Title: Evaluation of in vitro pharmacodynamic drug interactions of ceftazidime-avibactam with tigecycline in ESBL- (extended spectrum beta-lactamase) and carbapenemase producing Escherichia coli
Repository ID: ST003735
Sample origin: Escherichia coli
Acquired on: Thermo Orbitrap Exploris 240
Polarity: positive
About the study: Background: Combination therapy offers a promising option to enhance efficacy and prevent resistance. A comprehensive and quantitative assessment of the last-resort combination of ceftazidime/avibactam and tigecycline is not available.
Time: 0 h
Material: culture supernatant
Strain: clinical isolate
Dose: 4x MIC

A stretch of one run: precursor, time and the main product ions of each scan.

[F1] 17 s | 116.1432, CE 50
M/Z,RelativeIntensity
70.0651,999

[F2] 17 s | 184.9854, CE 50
M/Z,RelativeIntensity
46.5467,949
55.2444,974
57.2655,854
64.2969,999
86.0967,969

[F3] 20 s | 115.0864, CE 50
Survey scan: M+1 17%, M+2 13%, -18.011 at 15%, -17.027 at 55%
M/Z,RelativeIntensity
50.8436,43
50.8614,42
52.5096,36
65.6594,41
70.0651,999
88.7624,45
89.8567,40
97.0523,52
115.0869,59

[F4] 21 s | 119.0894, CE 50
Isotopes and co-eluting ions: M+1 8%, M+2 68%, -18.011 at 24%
M/Z,RelativeIntensity
53.5568,737
59.6213,768
63.4408,728
73.3779,999

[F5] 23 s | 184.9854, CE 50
M/Z,RelativeIntensity
45.8292,840
53.8822,996
56.3298,874
63.9719,836
70.8954,881
76.6270,973
96.6138,999
111.7102,996

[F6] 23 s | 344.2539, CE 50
M/Z,RelativeIntensity
55.8231,213
60.1284,201
73.6598,220
86.0966,553
107.1137,190
162.4273,249
198.6617,207
203.7401,215
228.4173,999

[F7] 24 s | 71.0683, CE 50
M/Z,RelativeIntensity
71.0683,999

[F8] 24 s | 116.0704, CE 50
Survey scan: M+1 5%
M/Z,RelativeIntensity
70.0650,999
116.0705,220

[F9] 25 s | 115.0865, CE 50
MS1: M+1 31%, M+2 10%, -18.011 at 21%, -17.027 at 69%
M/Z,RelativeIntensity
47.0768,41
70.0650,999
93.9980,40
102.9092,36
115.0867,70

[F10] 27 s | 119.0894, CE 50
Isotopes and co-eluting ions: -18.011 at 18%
M/Z,RelativeIntensity
73.0839,999
74.4721,414
82.3230,489

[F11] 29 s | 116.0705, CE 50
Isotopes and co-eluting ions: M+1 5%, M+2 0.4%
M/Z,RelativeIntensity
70.0650,999
116.0705,211

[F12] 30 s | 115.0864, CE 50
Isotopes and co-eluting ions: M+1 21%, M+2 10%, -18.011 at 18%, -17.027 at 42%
M/Z,RelativeIntensity
62.5658,40
70.0650,999
110.0553,41
115.0866,117

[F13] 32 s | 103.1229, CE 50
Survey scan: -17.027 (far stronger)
M/Z,RelativeIntensity
86.0963,999

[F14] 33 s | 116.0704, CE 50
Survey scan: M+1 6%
M/Z,RelativeIntensity
70.0650,999
116.0705,220

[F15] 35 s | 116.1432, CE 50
M/Z,RelativeIntensity
70.0650,999

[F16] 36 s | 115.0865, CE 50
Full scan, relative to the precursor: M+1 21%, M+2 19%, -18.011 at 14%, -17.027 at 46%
M/Z,RelativeIntensity
41.3285,44
45.0891,44
58.5214,48
70.0651,999
74.5201,41
74.8494,42
87.8466,45
92.9884,41
102.6817,46
115.0863,74

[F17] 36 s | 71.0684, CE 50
M/Z,RelativeIntensity
49.9024,73
71.0683,999

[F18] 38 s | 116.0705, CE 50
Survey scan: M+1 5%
M/Z,RelativeIntensity
70.0651,999
116.0706,226

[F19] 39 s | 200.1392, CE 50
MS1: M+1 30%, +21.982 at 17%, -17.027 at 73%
M/Z,RelativeIntensity
61.8716,722
99.0552,754
146.2808,682
183.1116,999
184.2535,634

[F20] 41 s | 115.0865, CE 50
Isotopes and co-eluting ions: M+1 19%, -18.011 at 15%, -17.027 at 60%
M/Z,RelativeIntensity
41.4135,36
43.4921,37
58.7183,35
70.0651,999
95.7934,34
106.3453,39
115.0865,69

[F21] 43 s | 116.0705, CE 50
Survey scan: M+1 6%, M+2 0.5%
M/Z,RelativeIntensity
70.0651,999
116.0706,207

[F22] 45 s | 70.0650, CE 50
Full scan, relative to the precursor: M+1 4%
M/Z,RelativeIntensity
68.0492,11
70.0650,999

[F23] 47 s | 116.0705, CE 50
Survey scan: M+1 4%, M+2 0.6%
M/Z,RelativeIntensity
70.0650,999
116.0705,215

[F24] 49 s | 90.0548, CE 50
M/Z,RelativeIntensity
44.0494,999
90.0550,45

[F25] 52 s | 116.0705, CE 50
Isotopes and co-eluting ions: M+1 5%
M/Z,RelativeIntensity
70.0650,999
116.0706,217

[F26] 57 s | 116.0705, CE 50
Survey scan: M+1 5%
M/Z,RelativeIntensity
70.0650,999
116.0705,206

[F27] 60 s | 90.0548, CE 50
M/Z,RelativeIntensity
44.0494,999
90.0551,48

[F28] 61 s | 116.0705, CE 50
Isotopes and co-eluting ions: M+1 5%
M/Z,RelativeIntensity
70.0651,999
116.0706,213

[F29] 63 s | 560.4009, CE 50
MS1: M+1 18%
M/Z,RelativeIntensity
70.0650,423
72.0805,999
86.0963,448
147.1858,197

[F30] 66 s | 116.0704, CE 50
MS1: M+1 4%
M/Z,RelativeIntensity
70.0650,999
116.0705,205

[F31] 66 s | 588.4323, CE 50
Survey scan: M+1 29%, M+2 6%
M/Z,RelativeIntensity
70.0651,667
86.0966,999
195.1854,234
261.0739,300

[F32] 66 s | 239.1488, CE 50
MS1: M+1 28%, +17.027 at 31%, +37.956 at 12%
M/Z,RelativeIntensity
69.0226,262
70.0652,527
74.0788,209
89.0598,999

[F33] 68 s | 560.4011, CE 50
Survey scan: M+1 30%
M/Z,RelativeIntensity
70.0651,999
72.0809,975
86.0968,747
94.9972,686
136.0251,604

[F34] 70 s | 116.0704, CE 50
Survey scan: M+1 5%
M/Z,RelativeIntensity
70.0651,999
116.0705,202

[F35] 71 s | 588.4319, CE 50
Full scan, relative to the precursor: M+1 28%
M/Z,RelativeIntensity
67.3973,119
70.0651,148
86.0965,356
103.7526,132
228.3979,272
228.4287,999

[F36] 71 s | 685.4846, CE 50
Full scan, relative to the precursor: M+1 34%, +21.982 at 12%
M/Z,RelativeIntensity
86.0968,999
183.1497,897
277.2043,455
297.7017,432

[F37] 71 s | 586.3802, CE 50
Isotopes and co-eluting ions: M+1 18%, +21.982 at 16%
M/Z,RelativeIntensity
70.0649,135
86.0963,999
356.8887,133
461.1543,121

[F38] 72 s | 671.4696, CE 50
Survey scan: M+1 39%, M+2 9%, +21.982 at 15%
M/Z,RelativeIntensity
72.0806,252
77.9507,258
86.0964,999
119.8962,307
169.1337,822
183.1498,647
197.1289,548
211.1448,322
411.4528,359

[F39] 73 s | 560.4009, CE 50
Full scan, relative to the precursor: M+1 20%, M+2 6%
M/Z,RelativeIntensity
131.9973,345
228.3994,310
228.4247,999
422.0869,309
495.6647,360

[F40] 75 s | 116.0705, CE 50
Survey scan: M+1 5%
M/Z,RelativeIntensity
70.0650,999
116.0705,198

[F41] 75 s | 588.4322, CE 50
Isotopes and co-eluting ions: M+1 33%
M/Z,RelativeIntensity
70.0649,71
80.1179,74
163.3369,80
228.4049,999
228.4368,413

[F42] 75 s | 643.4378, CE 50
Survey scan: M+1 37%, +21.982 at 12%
M/Z,RelativeIntensity
69.2104,115
70.0652,511
124.8142,143
169.1337,200
228.4275,999
315.6522,132

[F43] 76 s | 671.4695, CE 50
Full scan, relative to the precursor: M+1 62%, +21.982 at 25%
M/Z,RelativeIntensity
86.0962,999
119.9501,419
169.1340,990
389.0293,466

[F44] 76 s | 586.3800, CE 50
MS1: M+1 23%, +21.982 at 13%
M/Z,RelativeIntensity
70.0655,132
86.0964,999
398.0592,154
537.8566,154

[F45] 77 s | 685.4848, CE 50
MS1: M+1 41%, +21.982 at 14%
M/Z,RelativeIntensity
77.4222,129
86.0965,185
103.3291,126
137.4825,124
183.1499,201
228.3191,123
228.3722,247
228.4209,999
314.9937,135

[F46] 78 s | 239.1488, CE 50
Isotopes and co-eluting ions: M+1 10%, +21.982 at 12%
M/Z,RelativeIntensity
70.0651,176
70.4632,129
89.0599,792
98.0603,281
125.7740,134
228.4062,999
228.4372,267

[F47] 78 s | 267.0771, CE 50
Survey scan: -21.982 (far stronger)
M/Z,RelativeIntensity
77.9637,771
81.0447,999
252.1053,867

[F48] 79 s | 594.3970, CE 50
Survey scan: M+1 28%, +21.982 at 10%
M/Z,RelativeIntensity
78.9845,65
92.3262,73
121.8099,71
228.4177,999
414.7034,80
444.0275,69

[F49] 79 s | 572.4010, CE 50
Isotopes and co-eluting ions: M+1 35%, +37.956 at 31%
M/Z,RelativeIntensity
70.0651,999
86.0964,513
211.2033,325
249.1875,346

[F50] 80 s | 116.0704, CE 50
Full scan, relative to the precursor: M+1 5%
M/Z,RelativeIntensity
70.0650,999
116.0705,210

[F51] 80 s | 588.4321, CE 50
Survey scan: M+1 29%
M/Z,RelativeIntensity
99.8452,168
106.0282,145
115.3616,149
128.5618,148
154.4369,143
166.2828,126
170.0255,154
228.4171,999
417.9855,153

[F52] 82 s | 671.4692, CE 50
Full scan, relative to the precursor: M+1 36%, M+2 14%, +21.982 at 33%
M/Z,RelativeIntensity
169.1339,169
228.4101,999
268.9123,148
564.4628,153

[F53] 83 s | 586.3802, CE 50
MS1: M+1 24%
M/Z,RelativeIntensity
78.6399,192
86.0964,999
93.6297,189
137.1303,201
201.3062,180
228.3071,180
228.3527,186
228.4070,985
228.4544,347
228.5069,198

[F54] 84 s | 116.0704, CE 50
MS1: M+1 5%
M/Z,RelativeIntensity
70.0650,999
116.0704,208

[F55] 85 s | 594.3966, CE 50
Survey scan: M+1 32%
M/Z,RelativeIntensity
64.8622,100
217.7757,84
228.4178,999
289.6810,85
312.6013,108

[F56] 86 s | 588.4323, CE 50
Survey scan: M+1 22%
M/Z,RelativeIntensity
62.1219,290
142.4702,271
228.3980,999
228.4523,567

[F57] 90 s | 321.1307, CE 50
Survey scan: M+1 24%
M/Z,RelativeIntensity
51.6000,384
55.0287,307
55.7961,336
68.8675,337
94.6555,358
228.3421,402
228.4035,999
228.4559,320
321.1352,563

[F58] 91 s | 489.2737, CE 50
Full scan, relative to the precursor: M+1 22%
M/Z,RelativeIntensity
70.0652,999
86.0964,808
229.2140,390
376.2189,589

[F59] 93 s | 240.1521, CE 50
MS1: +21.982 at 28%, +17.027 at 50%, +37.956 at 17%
M/Z,RelativeIntensity
70.0651,999
84.0810,514
89.0598,770
90.9455,611
129.1022,558
216.2253,457

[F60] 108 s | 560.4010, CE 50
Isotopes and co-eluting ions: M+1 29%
M/Z,RelativeIntensity
70.0652,999
72.0810,670
86.0963,811
202.7811,406
304.1069,410
374.1454,380
